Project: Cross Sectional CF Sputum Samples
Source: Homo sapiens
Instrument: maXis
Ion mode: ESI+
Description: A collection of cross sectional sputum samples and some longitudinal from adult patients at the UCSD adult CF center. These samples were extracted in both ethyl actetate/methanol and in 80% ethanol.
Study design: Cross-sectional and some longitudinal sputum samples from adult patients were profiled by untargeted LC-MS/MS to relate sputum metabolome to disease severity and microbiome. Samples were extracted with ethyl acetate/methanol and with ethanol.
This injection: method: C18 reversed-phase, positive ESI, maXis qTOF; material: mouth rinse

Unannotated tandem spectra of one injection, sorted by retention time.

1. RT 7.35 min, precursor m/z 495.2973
495.2971:100|362.1956:3|363.1944:3|307.1174:3|242.2774:2|243.1150:2|85.0815:2|176.0539:2|420.2716:2|307.0652:2|200.1813:1|348.2583:1|363.2317:1|198.0129:1

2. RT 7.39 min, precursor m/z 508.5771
508.5772:100|270.3119:7|284.2886:5|256.2529:5|256.2932:4|506.2358:3|506.5214:3|254.2446:3|103.9958:3|299.3426:3|128.9444:3|184.8780:3|330.6895:2|268.2976:2

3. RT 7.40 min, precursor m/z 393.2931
149.0093:100|91.9150:18|121.0158:16|204.0818:13|90.9596:12|376.1944:12|150.0178:12|281.1640:12|237.2245:11|124.0697:11|226.9450:11|150.0584:11|322.2487:11|220.1130:10

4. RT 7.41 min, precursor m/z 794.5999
184.0619:100|185.0658:16|606.5540:16|605.5411:12|104.0911:9|630.5775:9|733.5107:9|174.0863:9|131.0980:9|509.3850:8|485.3051:8|269.9903:8|146.9670:7|246.0999:7

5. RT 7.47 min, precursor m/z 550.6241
550.6248:100|511.2873:14|548.6000:11|472.0921:8|508.5439:8|548.5660:8|433.2693:8|158.9514:8|481.5159:8|134.0695:7|534.5767:7|102.0484:7|442.4916:7|177.0954:7

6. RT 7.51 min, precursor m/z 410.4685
410.4669:100|186.2081:12|112.0601:9|213.0856:9|109.0851:8|119.0676:8|226.9463:8|127.0931:7|325.1425:7|402.2326:7|185.8736:7|216.9042:7|233.1031:6|242.2791:6

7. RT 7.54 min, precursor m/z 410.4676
410.4709:100|109.0853:26|218.9202:9|393.1383:8|304.7427:7|90.9587:7|187.2339:6|110.1153:6|180.0224:6|214.0035:6|347.9506:6|186.2136:6|351.9782:6|184.8747:6

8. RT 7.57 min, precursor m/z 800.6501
184.0618:100|226.9442:14|194.9918:13|185.0641:10|605.5449:9|598.8101:7|86.0766:7|176.9836:7|195.0892:7|183.8084:7|494.8325:7|358.3093:7|520.4002:7|488.9203:7

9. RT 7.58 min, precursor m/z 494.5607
494.5640:100|242.8406:13|164.8784:11|337.1171:11|270.2964:10|167.1402:10|184.8922:10|186.8940:10|96.9028:10|226.9431:9|162.9816:9|363.1574:9|231.0193:9|415.8008:9

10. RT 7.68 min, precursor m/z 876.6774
184.0632:100|815.5931:22|601.5154:18|537.5674:12|818.6199:12|185.0620:12|495.7876:11|607.1812:11|124.9883:11|146.9692:11|233.0175:11|611.7158:11|90.9718:11|854.7189:10

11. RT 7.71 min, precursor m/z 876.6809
184.0620:100|601.5134:23|876.6777:22|817.6095:22|492.3809:17|874.6714:15|815.5873:15|302.9646:13|400.8376:13|540.9745:13|212.2386:13|812.0834:12|273.9979:12|773.5709:12

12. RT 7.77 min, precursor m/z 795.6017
184.0609:100|606.5543:28|605.5463:14|607.5562:11|792.6003:11|150.9241:10|179.1431:10|194.9917:9|146.9692:9|446.9938:9|208.9039:8|360.3366:8|587.5516:8|737.5349:8

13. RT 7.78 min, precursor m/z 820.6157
184.0632:100|163.9962:18|256.0758:16|517.8004:16|764.5593:15|332.0066:15|512.9130:15|446.0067:14|215.8891:14|327.9585:14|209.0706:14|530.7819:14|132.9965:13|198.9624:13

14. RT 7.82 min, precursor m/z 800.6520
184.0623:100|219.1672:26|194.9900:20|798.6296:13|659.6085:12|800.6602:12|183.1325:11|283.8405:11|529.7613:10|626.8120:10|208.9844:10|627.5361:10|185.0657:9|349.2162:9

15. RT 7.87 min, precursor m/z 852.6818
184.0613:100|807.9962:18|852.6853:17|186.1010:13|86.0747:13|500.3796:12|90.9567:12|538.8035:11|809.0089:11|717.6493:11|644.6921:10|81.0478:10|576.4891:10|671.6077:10
